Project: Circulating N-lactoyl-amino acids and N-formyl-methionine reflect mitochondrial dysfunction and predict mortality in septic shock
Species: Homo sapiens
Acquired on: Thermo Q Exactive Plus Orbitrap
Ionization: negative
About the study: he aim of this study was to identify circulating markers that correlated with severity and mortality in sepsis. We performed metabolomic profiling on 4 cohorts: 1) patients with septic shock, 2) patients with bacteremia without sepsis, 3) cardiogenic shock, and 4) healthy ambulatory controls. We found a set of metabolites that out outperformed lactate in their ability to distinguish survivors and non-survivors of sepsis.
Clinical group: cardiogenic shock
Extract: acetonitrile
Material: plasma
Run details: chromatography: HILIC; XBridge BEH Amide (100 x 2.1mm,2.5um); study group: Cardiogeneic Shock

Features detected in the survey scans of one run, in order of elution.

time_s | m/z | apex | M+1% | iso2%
492 | 293.176 | 1.5e5 | 21 | -
492 | 313.186 | 1.3e5 | 14 | -
492 | 313.090 | 7.3e4 | - | -
493 | 265.057 | 1.5e5 | - | -
493 | 247.167 | 8.8e4 | - | -
493 | 347.060 | 5.8e4 | - | -
495 | 227.102 | 2.2e5 | 11 | -
495 | 251.042 | 4.8e4 | - | -
496 | 131.035 | 1.2e5 | - | -
497 | 155.002 | 9.4e5 | - | -
503 | 191.011 | 5.7e4 | - | -
514 | 155.002 | 9.3e5 | - | -
514 | 173.130 | 2.9e5 | 7 | -
519 | 298.932 | 1.0e5 | - | -
521 | 133.014 | 6.1e5 | - | -
521 | 91.030 | 1.7e5 | - | -
523 | 78.959 | 6.1e5 | - | -
524 | 191.011 | 9.5e4 | - | -
528 | 112.012 | 5.6e4 | - | -
529 | 155.002 | 9.3e5 | - | -
533 | 116.929 | 7.1e5 | - | -
533 | 191.106 | 6.6e4 | - | -
534 | 463.954 | 1.3e5 | - | -
535 | 461.965 | 5.7e4 | - | -
538 | 191.012 | 1.1e5 | - | -
538 | 191.027 | 8.8e4 | - | -
538 | 508.001 | 6.3e4 | - | -
539 | 300.005 | 4.9e4 | - | -
541 | 111.009 | 1.0e6 | - | -
541 | 485.936 | 6.3e4 | - | -
542 | 342.000 | 7.2e5 | - | -
542 | 190.036 | 2.0e5 | 10 | -
542 | 112.040 | 8.8e4 | - | -
543 | 190.931 | 6.1e4 | - | -
547 | 425.999 | 1.7e5 | - | -
547 | 343.978 | 7.7e4 | - | -
548 | 294.994 | 1.3e5 | - | -
548 | 343.974 | 7.9e4 | - | -
548 | 273.891 | 6.5e4 | - | -
550 | 191.012 | 1.1e5 | - | -
551 | 346.000 | 2.3e5 | - | -
551 | 343.004 | 8.4e4 | - | -
551 | 190.934 | 6.5e4 | - | -
552 | 344.013 | 5.9e4 | - | -
552 | 135.045 | 5.3e4 | - | -
557 | 91.030 | 1.7e5 | - | -
560 | 155.002 | 1.0e6 | - | -
560 | 200.987 | 1.4e5 | - | -
560 | 191.012 | 1.0e5 | - | -
560 | 191.108 | 6.4e4 | - | -
561 | 191.013 | 1.0e5 | - | -
563 | 116.929 | 7.5e5 | - | -
568 | 105.047 | 5.2e4 | - | -
575 | 191.109 | 5.3e4 | - | -
579 | 191.012 | 7.2e4 | - | -
585 | 91.030 | 1.7e5 | - | -
587 | 194.947 | 9.3e4 | - | -
596 | 155.002 | 9.6e5 | - | -
596 | 91.030 | 1.7e5 | - | -
607 | 191.011 | 5.6e4 | - | -
608 | 91.030 | 1.5e5 | - | -
611 | 344.003 | 5.0e4 | - | -
612 | 364.961 | 7.3e4 | - | -
617 | 122.025 | 1.2e5 | - | -
624 | 178.973 | 5.1e5 | - | -
626 | 155.002 | 9.4e5 | - | -
626 | 282.958 | 1.6e5 | - | -
640 | 122.025 | 1.1e5 | - | -
641 | 155.002 | 9.5e5 | - | -
649 | 247.990 | 5.3e4 | - | -
658 | 122.025 | 1.0e5 | - | -
663 | 91.030 | 1.4e5 | - | -
669 | 155.002 | 8.9e5 | - | -
669 | 191.012 | 5.0e4 | - | -
674 | 256.950 | 5.3e4 | - | -
679 | 191.012 | 5.6e4 | - | -
684 | 122.025 | 1.1e5 | - | -
686 | 155.002 | 9.0e5 | - | -
687 | 223.020 | 1.4e5 | - | -
687 | 246.950 | 5.2e4 | - | -
688 | 191.012 | 5.2e4 | - | -
690 | 305.023 | 9.0e4 | - | -
692 | 174.947 | 3.4e5 | - | -
692 | 216.929 | 1.1e5 | - | -
692 | 127.015 | 5.9e4 | - | -
698 | 91.030 | 1.3e5 | - | -
699 | 155.002 | 8.8e5 | - | -
711 | 234.914 | 7.4e4 | - | -
716 | 91.030 | 1.1e5 | - | -
720 | 103.040 | 3.0e5 | - | -
720 | 191.011 | 6.4e4 | - | -
721 | 155.002 | 8.8e5 | - | -
728 | 91.030 | 1.2e5 | - | -
730 | 155.002 | 9.2e5 | - | -
737 | 252.925 | 1.1e5 | - | -
750 | 155.002 | 9.0e5 | - | -
758 | 191.012 | 5.2e4 | - | -
763 | 91.030 | 1.0e5 | - | -
766 | 155.002 | 9.1e5 | - | -
769 | 91.030 | 1.1e5 | - | -
786 | 173.958 | 4.0e5 | - | -
787 | 135.030 | 1.3e5 | - | -
788 | 155.002 | 9.7e5 | - | -
788 | 91.030 | 1.1e5 | - | -
794 | 194.902 | 5.6e4 | - | -
802 | 91.030 | 1.1e5 | - | -
803 | 155.002 | 1.0e6 | - | -
808 | 135.030 | 1.1e5 | - | -
809 | 91.030 | 1.2e5 | - | -
811 | 273.891 | 1.7e5 | - | -
812 | 99.926 | 9.3e4 | - | -
813 | 196.910 | 5.9e4 | - | -
815 | 143.916 | 1.9e5 | - | -
815 | 135.030 | 1.2e5 | - | -
815 | 74.025 | 5.1e4 | - | -
816 | 255.881 | 6.6e4 | - | -
820 | 91.030 | 1.1e5 | - | -
820 | 74.025 | 5.3e4 | - | -
832 | 91.030 | 1.0e5 | - | -
833 | 272.884 | 7.7e5 | - | -
833 | 196.904 | 2.1e5 | - | -
833 | 350.861 | 1.4e5 | - | -
833 | 118.927 | 7.8e4 | - | -
834 | 195.906 | 7.7e5 | - | -
834 | 192.911 | 2.5e5 | - | -
834 | 274.881 | 7.4e4 | - | -
834 | 284.920 | 5.6e4 | - | -
837 | 117.929 | 3.3e5 | 10 | -
837 | 114.934 | 1.6e5 | - | -
837 | 273.883 | 1.5e5 | - | -
841 | 232.979 | 6.2e5 | - | -
844 | 132.020 | 5.7e4 | - | -
846 | 234.976 | 7.0e4 | - | -
846 | 370.869 | 6.3e4 | - | -
847 | 293.176 | 3.8e5 | 17 | -
847 | 90.010 | 1.3e5 | - | -
847 | 74.025 | 6.8e4 | - | -
847 | 467.141 | 4.8e4 | 27 | -
850 | 91.030 | 2.5e5 | - | -
850 | 248.974 | 1.4e5 | - | -
850 | 124.040 | 7.4e4 | - | -
850 | 222.968 | 5.2e4 | - | -
851 | 220.971 | 1.3e5 | - | -
853 | 87.020 | 1.3e5 | - | -
853 | 265.148 | 1.3e5 | - | -
853 | 122.025 | 1.3e5 | - | -
853 | 100.004 | 8.2e4 | - | -
853 | 199.171 | 7.6e4 | - | -
854 | 311.169 | 1.7e5 | 16 | -
854 | 227.202 | 1.1e5 | - | -
854 | 241.218 | 6.9e4 | - | -
854 | 297.153 | 6.1e4 | - | -
854 | 143.071 | 5.8e4 | - | -
855 | 325.185 | 1.9e5 | 18 | -
855 | 92.026 | 1.3e5 | - | -
855 | 304.928 | 1.2e5 | - | -
855 | 339.200 | 8.7e4 | 19 | -
855 | 116.025 | 6.1e4 | - | -
857 | 283.265 | 9.1e5 | 19 | -
857 | 227.005 | 4.7e5 | - | -
857 | 352.213 | 1.1e5 | 26 | -
857 | 244.961 | 1.0e5 | - | -
857 | 130.041 | 8.3e4 | - | -
857 | 285.990 | 6.7e4 | - | -
857 | 281.249 | 6.5e4 | - | -
857 | 132.057 | 6.4e4 | - | -
857 | 144.057 | 6.0e4 | - | -
858 | 91.030 | 3.8e5 | - | -
858 | 118.041 | 1.3e5 | - | -
858 | 120.057 | 7.0e4 | - | -
858 | 156.998 | 5.5e4 | - | -
859 | 167.021 | 2.2e5 | - | -
859 | 116.973 | 1.1e5 | - | -
859 | 134.047 | 1.0e5 | - | -
859 | 215.033 | 1.0e5 | - | -
859 | 142.041 | 7.4e4 | - | -
859 | 136.991 | 5.7e4 | - | -
862 | 74.025 | 7.1e4 | - | -
863 | 89.025 | 1.1e6 | - | -
865 | 292.946 | 1.9e5 | - | -
865 | 233.924 | 1.1e5 | 14 | -
865 | 156.001 | 7.9e4 | - | -
865 | 391.289 | 6.3e4 | - | -
866 | 166.984 | 8.9e5 | 3 | 8
866 | 232.925 | 6.9e5 | - | -
866 | 262.955 | 7.4e4 | - | -
866 | 234.922 | 6.9e4 | - | -
867 | 167.983 | 9.1e4 | - | -
867 | 102.064 | 5.0e4 | - | -
868 | 118.918 | 1.7e5 | - | -
868 | 122.025 | 1.2e5 | - | -
868 | 129.056 | 1.1e5 | - | -
868 | 278.001 | 5.0e4 | - | -
870 | 313.931 | 1.1e5 | - | -
871 | 246.981 | 1.2e5 | - | -
871 | 351.013 | 5.3e4 | - | -
875 | 164.012 | 5.1e4 | - | -
880 | 204.971 | 1.0e5 | - | -
883 | 248.987 | 6.5e4 | - | -
884 | 236.953 | 1.4e5 | - | -
884 | 314.929 | 6.2e4 | - | -
885 | 374.328 | 7.7e4 | - | -
885 | 364.889 | 5.0e4 | - | -
887 | 144.067 | 5.8e4 | - | -
888 | 292.892 | 2.3e5 | - | -
888 | 313.053 | 8.9e4 | 18 | -
888 | 186.077 | 4.9e4 | - | -
891 | 348.935 | 6.9e4 | - | -
891 | 474.843 | 5.4e4 | - | -
891 | 252.925 | 5.3e4 | - | -
892 | 288.909 | 1.2e5 | - | -
892 | 199.007 | 1.1e5 | - | -
892 | 197.994 | 7.9e4 | - | -
892 | 74.025 | 7.1e4 | - | -
892 | 414.876 | 5.2e4 | 29 | -
893 | 196.994 | 8.4e5 | 3 | 8
893 | 173.958 | 6.4e5 | 15 | 4
893 | 310.902 | 3.2e5 | - | -
893 | 155.947 | 1.0e5 | - | -
893 | 221.031 | 9.2e4 | - | -
893 | 311.902 | 6.3e4 | - | -
893 | 334.939 | 5.0e4 | - | -
893 | 360.935 | 4.9e4 | - | -
895 | 210.932 | 6.0e5 | - | -
895 | 336.899 | 4.4e5 | 26 | 12
895 | 343.995 | 3.1e5 | 12 | -
895 | 286.912 | 2.9e5 | - | -
895 | 254.961 | 2.4e5 | - | -
895 | 179.038 | 2.1e5 | - | -
895 | 209.934 | 1.5e5 | 15 | -
895 | 250.982 | 1.4e5 | - | -
895 | 122.025 | 1.2e5 | - | -
895 | 418.902 | 1.1e5 | 26 | -
895 | 396.866 | 6.7e4 | 29 | -
895 | 252.979 | 6.2e4 | - | -
895 | 233.978 | 6.1e4 | - | -
895 | 293.891 | 5.2e4 | - | -
895 | 287.912 | 4.8e4 | - | -
896 | 154.948 | 9.5e5 | - | -
896 | 156.013 | 1.5e5 | - | -
896 | 256.962 | 1.3e5 | - | -
896 | 335.903 | 1.2e5 | - | -
897 | 259.921 | 7.1e4 | - | -
897 | 156.944 | 6.2e4 | - | -
899 | 211.932 | 5.4e4 | - | -
900 | 300.968 | 1.4e5 | - | -
902 | 258.921 | 4.0e5 | - | -
902 | 340.924 | 1.5e5 | - | -
902 | 198.955 | 1.1e5 | - | -
902 | 116.973 | 9.5e4 | - | -
904 | 98.025 | 3.7e5 | 6 | -
904 | 124.002 | 7.3e4 | - | -
905 | 176.984 | 9.7e4 | - | -
905 | 74.025 | 6.7e4 | - | -
905 | 220.945 | 6.3e4 | - | -
906 | 257.925 | 1.1e5 | - | -
906 | 197.093 | 7.3e4 | - | -
906 | 339.928 | 5.6e4 | - | -
908 | 276.932 | 2.2e5 | - | -
908 | 180.952 | 4.8e4 | - | -
910 | 102.038 | 9.1e4 | - | -
910 | 222.991 | 8.1e4 | - | -
913 | 235.954 | 1.9e5 | - | -
913 | 275.936 | 5.2e4 | - | -
913 | 267.091 | 4.9e4 | - | -
914 | 239.060 | 8.4e4 | - | -
914 | 194.940 | 5.7e4 | - | -
916 | 212.075 | 2.3e5 | - | -
916 | 87.045 | 1.5e5 | - | -
916 | 182.989 | 9.1e4 | - | -
920 | 126.905 | 2.9e5 | - | -
920 | 265.075 | 6.4e4 | - | -
920 | 116.934 | 5.0e4 | - | -
921 | 119.017 | 9.1e5 | - | -
921 | 91.030 | 4.2e5 | - | -
921 | 96.009 | 2.1e5 | - | -
921 | 159.010 | 1.0e5 | - | -
921 | 134.973 | 9.9e4 | - | -
921 | 135.971 | 7.3e4 | - | -
921 | 171.139 | 6.5e4 | - | -
922 | 143.108 | 1.7e5 | 9 | -
922 | 126.017 | 1.2e5 | - | -
922 | 114.936 | 9.6e4 | - | -
922 | 116.960 | 7.6e4 | - | -
922 | 298.914 | 5.5e4 | - | -
922 | 120.017 | 5.3e4 | - | -
924 | 85.005 | 9.8e5 | 2 | -
924 | 95.025 | 3.8e5 | 5 | -
924 | 93.010 | 2.7e5 | - | -
924 | 100.986 | 2.7e5 | - | -
924 | 283.265 | 2.5e5 | 19 | -
924 | 112.986 | 2.0e5 | - | -
924 | 215.033 | 1.1e5 | - | -
924 | 311.169 | 1.1e5 | - | -
924 | 230.013 | 1.0e5 | - | -
924 | 325.185 | 1.0e5 | 22 | -
924 | 104.026 | 1.0e5 | - | -
924 | 281.249 | 7.4e4 | 24 | -
924 | 339.200 | 6.6e4 | - | -
924 | 265.148 | 5.0e4 | - | -
924 | 101.981 | 4.9e4 | - | -
925 | 83.025 | 1.0e6 | - | -
925 | 97.041 | 5.7e5 | - | -
925 | 76.970 | 3.4e5 | - | -
925 | 86.025 | 1.9e5 | - | -
925 | 84.009 | 1.5e5 | - | -
925 | 95.981 | 1.2e5 | - | -
925 | 191.108 | 1.1e5 | 12 | -
925 | 80.012 | 6.2e4 | - | -
925 | 77.015 | 5.4e4 | - | -
925 | 74.962 | 5.3e4 | - | -
925 | 139.976 | 5.1e4 | - | -
